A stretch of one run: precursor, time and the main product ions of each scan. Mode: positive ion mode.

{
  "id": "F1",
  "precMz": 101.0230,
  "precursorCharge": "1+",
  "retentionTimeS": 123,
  "ions": [[83.049,8],[84.052,1],[91.039,22],[101.023,100]]
}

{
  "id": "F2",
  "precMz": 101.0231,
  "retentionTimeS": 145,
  "ions": [[83.049,11],[83.086,2],[91.039,23],[101.023,100]]
}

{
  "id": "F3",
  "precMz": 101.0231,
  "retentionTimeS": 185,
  "ions": [[83.049,11],[91.039,18],[101.023,100]]
}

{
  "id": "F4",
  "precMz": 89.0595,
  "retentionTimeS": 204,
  "ions": [[87.004,73],[89.060,100]]
}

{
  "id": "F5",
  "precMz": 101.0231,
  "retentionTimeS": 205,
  "ions": [[82.009,3],[83.049,14],[91.039,21],[101.023,100]]
}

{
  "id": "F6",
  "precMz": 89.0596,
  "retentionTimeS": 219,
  "ions": [[87.004,100],[89.060,74]]
}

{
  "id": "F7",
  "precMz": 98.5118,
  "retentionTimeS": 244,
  "ions": [[81.045,11],[87.004,100],[90.948,13],[96.009,8]]
}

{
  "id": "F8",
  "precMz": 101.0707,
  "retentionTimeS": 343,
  "ions": [[88.882,3],[91.039,4],[101.071,100]]
}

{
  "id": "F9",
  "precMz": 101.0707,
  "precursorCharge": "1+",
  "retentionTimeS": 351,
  "ions": [[85.919,3],[101.071,100]]
}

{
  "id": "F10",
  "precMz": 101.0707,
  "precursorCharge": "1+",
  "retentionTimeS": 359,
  "ions": [[83.049,4],[91.039,3],[101.071,100]]
}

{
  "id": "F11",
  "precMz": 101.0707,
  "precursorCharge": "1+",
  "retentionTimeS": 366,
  "ions": [[83.049,4],[101.071,100]]
}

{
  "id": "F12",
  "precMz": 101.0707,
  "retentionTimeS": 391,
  "ions": [[101.023,8],[101.034,20],[101.071,100],[101.079,30],[101.115,5]]
}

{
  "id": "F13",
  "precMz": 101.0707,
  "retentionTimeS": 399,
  "ions": [[75.887,2],[101.071,100]]
}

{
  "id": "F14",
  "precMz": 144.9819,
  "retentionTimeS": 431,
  "ions": [[100.112,15],[103.955,10],[121.966,100],[144.982,7]]
}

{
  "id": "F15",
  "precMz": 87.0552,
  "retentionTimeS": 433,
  "ions": [[87.055,100],[87.063,14],[87.092,17],[87.100,13]]
}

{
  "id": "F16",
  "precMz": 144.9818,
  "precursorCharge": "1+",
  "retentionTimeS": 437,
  "ions": [[100.112,15],[103.955,11],[121.966,100],[144.982,7]]
}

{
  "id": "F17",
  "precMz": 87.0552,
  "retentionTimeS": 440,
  "ions": [[87.055,100],[87.063,16],[87.092,14],[87.100,13]]
}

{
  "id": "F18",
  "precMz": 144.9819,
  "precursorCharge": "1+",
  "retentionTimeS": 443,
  "ions": [[100.112,15],[103.955,10],[121.966,100],[144.982,7]]
}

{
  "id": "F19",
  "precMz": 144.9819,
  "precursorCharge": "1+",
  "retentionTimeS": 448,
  "ions": [[100.112,14],[103.955,10],[121.966,100],[144.982,7]]
}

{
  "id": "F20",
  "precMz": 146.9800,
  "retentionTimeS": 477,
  "ions": [[105.954,11],[123.964,100],[146.980,7]]
}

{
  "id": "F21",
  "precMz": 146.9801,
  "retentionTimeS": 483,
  "ions": [[105.954,11],[123.964,100],[146.980,6]]
}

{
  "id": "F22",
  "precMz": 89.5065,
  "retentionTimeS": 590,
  "ions": [[77.999,7],[87.004,100]]
}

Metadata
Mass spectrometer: Q Exactive
Material: wine stain extract
Method: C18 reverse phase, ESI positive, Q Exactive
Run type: standard
Extract: methanol-water (1:1)
Project: phase2 1000 teeth
Accession: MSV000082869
